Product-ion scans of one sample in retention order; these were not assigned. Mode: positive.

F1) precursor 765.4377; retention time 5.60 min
765.4368 100
577.3250 43
763.4233 26
578.3375 18
351.2098 17
437.2158 17
353.2268 17
227.1291 16
125.0979 16
291.1691 15
211.0898 15
594.2991 13
283.0256 13
479.2045 11
460.2661 11
203.1464 11
761.4958 11
511.3133 11
536.3279 11
90.0691 10
579.3406 10
595.3466 10
149.0635 10
191.0354 10
583.3162 10
746.4420 10
420.2395 10
467.2596 10

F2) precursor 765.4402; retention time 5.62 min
765.4397 100
275.2047 27
438.2124 24
353.2362 22
171.1048 21
293.2162 21
577.3322 20
277.1326 19
437.2190 19
580.3472 17
351.2133 17
563.3198 17
361.2264 16
579.3549 15
223.0936 15
441.3036 15
455.2180 15
393.2311 14
121.0699 14
253.1406 14
519.3348 14
125.0937 13
405.3293 13
373.1674 13
417.2655 13
456.2302 13
211.0960 13
439.2272 13

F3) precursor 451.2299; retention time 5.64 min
451.2323 100
166.1244 16
449.2979 13
235.0905 8
114.0913 8
249.1577 8
189.1312 8
283.1097 8
170.1043 8
262.1344 8
413.2421 8
143.1036 7
161.8334 7
167.0348 7
307.1880 7
163.0650 7
180.1392 7
161.0930 7
179.1015 7
159.1280 7
191.0879 7
94.0622 7
255.9642 7
263.1430 7
276.1042 7
135.0773 7
245.1303 7
289.3567 7

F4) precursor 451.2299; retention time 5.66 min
451.2314 100
449.2900 16
166.1179 14
445.4638 12
180.1416 12
227.1583 11
325.1503 11
155.8663 11
354.1786 11
147.0841 11
225.0087 11
197.0597 10
199.9424 10
228.1364 10
153.1230 10
260.1867 10
91.0511 9
264.9456 9
399.8277 9
281.1488 9
304.0556 9
449.3753 9
165.1434 9
167.1382 9
288.1534 9
291.1653 9
448.2842 9
171.1196 9

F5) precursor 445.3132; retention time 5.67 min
445.3104 100
245.1405 11
383.1780 11
156.0998 10
247.1714 10
277.1820 10
133.0625 9
412.3083 9
231.1768 9
437.2262 9
361.1656 9
345.2138 9
307.1527 9
134.1082 8
443.3026 8
133.1084 8
142.0777 8
163.1436 8
429.2488 8
442.3803 8
258.1828 8
327.0822 8
333.2023 8
147.0744 8
190.1515 8
267.1705 8
375.2634 8
388.2116 8

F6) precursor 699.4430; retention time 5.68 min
699.4417 100
511.3422 9
681.4226 5
133.0982 4
697.4236 4
233.1553 4
640.3544 4
682.4335 4
280.2327 4
227.1333 3
203.2031 3
527.3449 3
663.4346 3
453.2679 3
475.2287 3
265.1917 3
515.2759 3
683.4197 3
177.8247 3
331.1512 3
278.1429 3
674.8894 3
695.2277 3
187.8662 3
194.1121 3
209.0900 3
579.3529 3
143.0833 3

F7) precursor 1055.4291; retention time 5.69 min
1055.4312 100
367.1352 40
539.2072 37
711.2828 20
685.2661 16
209.1202 14
368.1397 14
1053.5808 12
109.0714 11
267.1706 11
713.4228 11
540.2225 11
513.1977 11
1051.5896 10
503.3994 10
912.4564 10
231.1194 10
342.1161 10
552.2112 10
639.8328 10
781.4113 9
1053.6847 9
111.0755 9
290.1619 9
252.1480 9
279.1633 9
265.1884 9
524.2855 9

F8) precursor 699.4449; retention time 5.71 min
699.4441 100
511.3371 11
697.4320 8
223.1072 7
133.0987 6
355.1409 6
681.4406 6
581.3575 5
105.0317 5
155.1091 4
227.1214 4
407.1693 4
365.1317 4
125.1003 4
493.3381 4
191.0990 4
508.3217 4
191.1568 3
401.2089 3
321.2402 3
505.2758 3
500.5268 3
695.4362 3
331.2159 3
335.1931 3
467.2885 3
121.0284 3
144.0854 3

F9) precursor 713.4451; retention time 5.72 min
365.1329 100
713.4418 96
366.1385 82
711.4061 81
367.1409 57
368.1520 40
133.1041 29
529.3112 21
227.1313 21
373.1922 20
693.4225 18
153.0923 17
213.1141 17
351.2088 17
107.0852 17
228.1248 16
315.1862 16
397.2190 16
376.2434 16
171.1092 14
239.1528 14
710.3824 14
711.4874 14
125.1003 13
369.2400 13
163.1119 13
367.2128 13
477.5572 13

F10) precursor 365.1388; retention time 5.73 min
365.1349 100
105.0330 11
121.0328 6
178.0505 6
245.1877 5
99.0482 5
207.1025 5
147.0755 5
327.2016 5
205.0587 5
209.1161 5
166.0726 5
111.0807 4
115.0577 4
165.0306 4
245.0273 4
295.2073 4
76.9194 4
106.0403 4
167.0041 4
241.0858 4
176.1453 4
208.0020 4
249.1642 4
143.0824 4
181.0560 4
135.0473 4
209.0443 4

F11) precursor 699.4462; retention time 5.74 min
699.4400 100
365.1351 46
697.4230 35
361.1943 25
697.4803 18
107.0873 17
121.1017 17
366.1422 17
682.3603 15
184.0695 14
247.0844 14
511.3353 14
53.0465 14
417.2961 14
585.3370 13
695.4059 13
383.1711 13
135.1143 13
313.1711 13
519.3038 13
548.2850 13
163.0749 13
91.0570 12
213.1246 12
357.2140 12
361.2353 12
331.1989 12
696.4264 12

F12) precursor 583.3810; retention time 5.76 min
583.3805 100
581.3683 85
365.1340 30
109.0998 28
255.1153 24
293.2102 22
375.2212 20
513.3624 18
211.0872 18
107.0906 18
207.1192 17
137.0975 17
291.1960 17
374.2205 17
159.0852 17
268.1628 17
529.3652 16
249.0884 16
139.0794 16
383.2149 16
160.0850 15
236.1219 15
350.1935 15
285.0633 15
313.2218 15
423.2492 15
526.2770 15
567.3845 15

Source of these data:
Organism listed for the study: Homo sapiens
Mass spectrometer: maXis
Study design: Swab samples were collected from a laptop surface and analysed by LC-MS/MS to profile surface chemistry.
Preparation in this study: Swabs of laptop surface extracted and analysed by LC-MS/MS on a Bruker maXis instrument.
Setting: laptop surface
Material: laptop surface swab
Study: laptop v3
